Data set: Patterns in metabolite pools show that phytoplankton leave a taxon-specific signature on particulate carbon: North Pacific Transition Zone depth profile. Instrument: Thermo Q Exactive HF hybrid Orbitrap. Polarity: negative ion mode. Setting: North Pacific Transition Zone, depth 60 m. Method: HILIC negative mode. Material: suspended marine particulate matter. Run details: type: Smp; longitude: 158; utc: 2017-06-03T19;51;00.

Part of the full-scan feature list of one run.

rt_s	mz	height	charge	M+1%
98	214.081	9.5e4	-	-
99	349.203	3.7e5	-	-
99	227.574	2.2e5	-	-
99	102.055	1.2e5	-	-
100	354.234	2.4e5	-	-
100	233.118	1.9e5	-	-
100	187.134	1.9e5	-	-
100	336.328	1.2e5	-	-
101	61.003	3.8e5	-	-
101	382.266	2.7e5	-	-
101	134.864	1.0e5	-	-
102	173.118	2.9e5	-	-
103	60.957	4.1e5	-	-
103	194.043	3.2e5	-	-
103	92.024	2.4e5	-	-
103	221.118	2.2e5	-	-
103	145.051	2.0e5	-	-
103	81.045	1.4e5	-	-
103	134.894	1.1e5	-	-
103	117.091	1.0e5	-	-
104	281.249	1.2e5	-	-
104	245.119	1.1e5	-	-
104	201.149	1.0e5	-	-
105	183.004	2.0e5	-	-
105	177.092	1.4e5	-	-
105	199.134	1.1e5	-	-
105	207.103	2.7e5	-	-
105	125.899	2.7e5	-	-
105	165.040	2.6e5	-	-
105	60.974	1.7e5	-	-
105	216.830	9.4e4	-	-
107	61.010	1.7e5	-	-
108	246.057	1.3e5	-	-
108	210.059	1.1e5	-	-
108	238.128	9.8e4	-	-
110	61.009	1.8e5	-	-
110	213.073	1.3e5	-	-
111	311.169	1.1e5	-	-
111	173.045	9.1e4	-	-
112	158.008	1.5e5	-	-
113	421.169	1.3e5	-	-
114	184.007	1.4e5	-	-
114	134.864	9.1e4	-	-
115	160.911	2.2e5	-	-
116	185.027	1.6e5	-	-
116	117.928	1.3e5	-	-
117	242.176	1.7e5	-	-
117	60.975	1.4e5	-	-
118	107.035	4.0e5	-	-
118	145.051	1.9e5	-	-
118	158.911	1.7e5	-	-
118	125.060	1.1e5	-	-
119	80.011	1.1e5	-	-
119	112.985	2.9e5	-	-
119	60.957	2.3e5	-	-
119	102.055	1.3e5	-	-
120	132.056	2.6e5	-	-
121	171.102	3.4e5	-	-
121	72.992	1.5e5	-	-
122	105.935	9.8e4	-	-
123	116.906	1.9e5	-	-
123	61.010	1.3e5	-	-
123	293.176	9.7e4	-	-
124	61.007	1.4e5	-	-
125	118.903	1.3e5	-	-
125	311.169	1.2e5	-	-
126	117.928	1.2e5	-	-
126	91.039	1.0e5	-	-
127	137.024	2.3e5	-	-
127	101.023	1.6e5	-	-
127	199.170	1.1e5	-	-
128	149.060	1.6e5	-	-
129	203.869	3.2e5	-	-
129	183.102	2.2e5	-	-
129	180.033	1.6e5	-	-
129	61.010	1.4e5	-	-
129	336.328	9.9e4	-	-
130	426.839	1.8e5	-	-
130	167.053	1.2e5	-	-
131	61.004	1.9e5	-	-
131	428.837	1.5e5	-	-
131	115.003	1.1e5	-	-
132	205.867	2.5e5	-	-
132	143.034	2.3e5	-	-
132	154.087	1.8e5	-	-
132	112.985	1.2e5	-	-
132	119.034	1.1e5	-	-
133	241.997	1.9e5	-	-
133	325.185	1.3e5	-	-
133	151.039	1.0e5	-	-
133	238.128	9.6e4	-	-
134	91.029	4.6e5	-	-
134	132.056	3.6e5	-	-
134	81.045	2.2e5	-	-
134	171.066	2.0e5	-	-
134	149.000	1.9e5	-	-
134	124.051	1.9e5	-	-
134	107.049	1.8e5	-	-
134	226.054	1.5e5	-	-
134	96.008	1.3e5	-	-
